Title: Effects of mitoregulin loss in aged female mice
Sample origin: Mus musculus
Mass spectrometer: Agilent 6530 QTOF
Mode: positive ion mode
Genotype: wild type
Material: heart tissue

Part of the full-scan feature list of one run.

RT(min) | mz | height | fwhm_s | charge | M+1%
1.05 | 471.073 | 4.2e3 | 9 | - | -
1.05 | 256.093 | 3.7e3 | 25 | - | -
1.05 | 438.274 | 3.2e3 | 8 | - | -
1.05 | 328.284 | 2.7e3 | 7 | - | -
1.05 | 391.237 | 2.6e3 | 4 | - | -
1.05 | 447.283 | 2.3e3 | 5 | - | -
1.06 | 212.164 | 6.8e3 | 16 | - | -
1.06 | 582.870 | 6.6e3 | 11 | - | -
1.06 | 606.895 | 3.4e3 | 21 | - | -
1.06 | 211.169 | 3.4e3 | 10 | - | -
1.06 | 762.483 | 3.1e3 | 29 | - | -
1.06 | 830.526 | 2.4e3 | 6 | - | -
1.06 | 483.648 | 2.3e3 | 10 | - | -
1.07 | 431.631 | 1.1e4 | 15 | - | -
1.07 | 415.769 | 6.3e3 | 7 | - | -
1.07 | 508.328 | 5.6e3 | 15 | 3 | 73
1.07 | 416.769 | 3.3e3 | 7 | - | -
1.07 | 626.417 | 2.6e3 | 15 | - | -
1.07 | 398.287 | 2.5e3 | 4 | - | -
1.07 | 811.995 | 2.4e3 | 8 | - | -
1.08 | 253.165 | 2.3e4 | 9 | 2 | 28
1.08 | 547.355 | 1.5e4 | 6 | - | -
1.08 | 747.482 | 9.3e3 | 32 | 2 | 52
1.08 | 328.211 | 8.0e3 | 25 | - | -
1.08 | 470.793 | 7.3e3 | 17 | - | -
1.08 | 342.263 | 6.7e3 | 6 | - | -
1.08 | 613.397 | 5.2e3 | 23 | - | -
1.08 | 324.192 | 4.7e3 | 8 | - | -
1.08 | 374.232 | 4.2e3 | 6 | - | -
1.08 | 541.666 | 3.8e3 | 14 | - | -
1.08 | 423.317 | 3.5e3 | 7 | - | -
1.08 | 669.957 | 2.9e3 | 24 | - | -
1.08 | 691.447 | 2.0e3 | 9 | - | -
1.10 | 493.652 | 2.7e4 | 16 | 3 | 88
1.10 | 459.298 | 1.9e4 | 6 | - | -
1.10 | 236.084 | 1.8e4 | 8 | - | -
1.10 | 230.155 | 1.3e4 | 7 | 2 | 22
1.10 | 239.149 | 1.2e4 | 337 | - | -
1.10 | 647.370 | 7.6e3 | 9 | 1 | 44
1.10 | 549.362 | 7.3e3 | 11 | - | -
1.10 | 297.107 | 5.8e3 | 6 | - | -
1.10 | 718.461 | 5.1e3 | 14 | 2 | 44
1.10 | 323.724 | 4.5e3 | 14 | - | -
1.10 | 742.419 | 4.3e3 | 9 | - | -
1.10 | 370.742 | 4.3e3 | 17 | - | -
1.10 | 345.737 | 2.7e3 | 11 | - | -
1.10 | 542.341 | 2.6e3 | 30 | - | -
1.10 | 477.805 | 2.5e3 | 32 | - | -
1.10 | 484.323 | 1.9e3 | 8 | - | -
1.11 | 344.210 | 2.0e4 | 25 | - | -
1.11 | 478.976 | 7.1e3 | 17 | - | -
1.11 | 432.784 | 5.0e3 | 5 | - | -
1.11 | 518.351 | 4.8e3 | 11 | - | -
1.11 | 534.836 | 4.5e3 | 11 | - | -
1.11 | 377.259 | 4.0e3 | 18 | - | -
1.11 | 231.153 | 3.8e3 | 8 | - | -
1.11 | 274.184 | 3.2e3 | 8 | - | -
1.11 | 864.557 | 2.6e3 | 9 | - | -
1.11 | 449.295 | 2.1e3 | 14 | - | -
1.12 | 334.480 | 1.5e4 | 12 | 2 | 42
1.12 | 334.732 | 1.3e4 | 13 | 2 | 23
1.12 | 219.094 | 1.2e4 | 9 | 1 | 19
1.12 | 689.965 | 1.1e4 | 29 | 2 | 84
1.12 | 386.282 | 6.2e3 | 9 | - | -
1.12 | 370.491 | 4.5e3 | 16 | 2 | 45
1.12 | 240.193 | 4.4e3 | 7 | - | -
1.12 | 308.878 | 3.5e3 | 5 | 3 | 73
1.12 | 940.575 | 3.0e3 | 28 | - | -
1.12 | 761.986 | 3.0e3 | 21 | - | -
1.12 | 479.645 | 2.9e3 | 16 | - | -
1.12 | 454.815 | 2.8e3 | 7 | 2 | 85
1.12 | 390.593 | 2.8e3 | 9 | - | -
1.12 | 484.825 | 2.1e3 | 7 | - | -
1.13 | 491.289 | 2.8e4 | 7 | 2 | 68
1.13 | 739.973 | 2.4e4 | 14 | 2 | 94
1.13 | 364.190 | 1.6e4 | 6 | 1 | 20
1.13 | 498.324 | 1.3e4 | 12 | 3 | 84
1.13 | 441.307 | 6.7e3 | 5 | - | -
1.13 | 186.057 | 6.4e3 | 14 | - | -
1.13 | 341.088 | 5.7e3 | 7 | - | -
1.13 | 471.296 | 4.5e3 | 18 | - | -
1.13 | 263.123 | 3.8e3 | 13 | - | -
1.13 | 535.326 | 3.6e3 | 4 | - | -
1.13 | 345.487 | 3.5e3 | 12 | - | -
1.13 | 356.215 | 2.9e3 | 4 | - | -
1.13 | 314.701 | 2.4e3 | 10 | - | -
1.13 | 401.201 | 2.4e3 | 3 | - | -
1.13 | 579.677 | 2.2e3 | 6 | - | -
1.14 | 627.386 | 2.4e4 | 38 | 1 | 36
1.14 | 540.862 | 1.9e4 | 45 | 2 | 49
1.14 | 924.614 | 1.4e4 | 10 | 1 | 60
1.14 | 460.647 | 1.2e4 | 16 | 3 | 51
1.14 | 746.981 | 1.1e4 | 31 | - | -
1.14 | 360.577 | 8.7e3 | 11 | 3 | 60
1.14 | 447.789 | 8.4e3 | 21 | 2 | 62
1.14 | 376.763 | 7.9e3 | 34 | - | -
1.14 | 717.959 | 5.4e3 | 16 | - | -
1.14 | 727.423 | 4.2e3 | 23 | 2 | 83
1.14 | 785.480 | 4.1e3 | 9 | 1 | 52
1.14 | 616.334 | 3.4e3 | 7 | - | -
